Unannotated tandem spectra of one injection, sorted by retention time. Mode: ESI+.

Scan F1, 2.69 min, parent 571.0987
279.0927, 0.05
293.0165, 0.17
301.0757, 1.00
302.0794, 0.16
303.0726, 0.04

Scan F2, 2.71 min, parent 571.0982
293.0158, 0.16
301.0757, 1.00
302.0778, 0.13
303.0729, 0.06

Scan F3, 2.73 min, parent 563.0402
156.0134, 0.14
271.0334, 0.07
279.0926, 0.04
293.0163, 1.00
294.0171, 0.13
295.0115, 0.07
311.0255, 0.04
326.9913, 0.04
345.0032, 0.12
363.0124, 0.12

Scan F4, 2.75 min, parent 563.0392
156.0152, 0.10
293.0153, 1.00
294.0210, 0.13
295.0113, 0.09
344.9984, 0.05
363.0122, 0.11

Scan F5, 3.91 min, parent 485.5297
156.0127, 0.17
156.0792, 0.22
173.0824, 0.05
245.1099, 0.07
311.0829, 0.40
312.0809, 0.06
349.0336, 0.21
367.0441, 0.30
368.0409, 0.07
385.0516, 1.00
386.0513, 0.15
387.0528, 0.08

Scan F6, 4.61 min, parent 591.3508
233.1350, 0.14
278.1930, 1.00
279.1965, 0.22

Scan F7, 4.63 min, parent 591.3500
233.1343, 0.13
278.1935, 1.00
279.1974, 0.20

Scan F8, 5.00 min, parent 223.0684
151.0244, 0.20
155.9757, 0.12
169.0375, 0.25
176.9853, 0.17
191.0033, 0.68
194.9980, 0.12
196.9733, 0.16
207.0349, 0.63
209.0136, 1.00
210.0159, 0.32
211.0094, 0.17

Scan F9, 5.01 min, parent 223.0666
151.0262, 0.25
176.9846, 0.34
191.0047, 0.64
192.0080, 0.17
207.0370, 0.50
209.0141, 1.00
210.0105, 0.17
211.0120, 0.21

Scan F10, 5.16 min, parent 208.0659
70.9836, 0.10
184.1141, 1.00
185.1214, 0.12
196.1111, 0.06

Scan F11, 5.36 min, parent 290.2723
88.0783, 0.13
118.0884, 0.09
242.2507, 1.00
243.2522, 0.09
278.9679, 0.05
290.2718, 0.25

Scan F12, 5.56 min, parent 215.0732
84.9993, 0.05
90.9055, 0.03
103.0096, 0.06
121.0182, 0.05
131.9312, 0.04
149.9415, 0.04
156.0842, 0.09
168.0834, 0.04
184.1149, 1.00
185.1192, 0.15
190.0534, 0.07
212.1099, 0.79
213.1125, 0.12

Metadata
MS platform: impact
Study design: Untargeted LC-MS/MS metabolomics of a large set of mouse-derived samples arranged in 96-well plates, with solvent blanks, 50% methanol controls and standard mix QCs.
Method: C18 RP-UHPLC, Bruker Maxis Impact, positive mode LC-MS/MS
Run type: pooled QC
Tags: GNPS, Metabolomics, mus musculus
Accession: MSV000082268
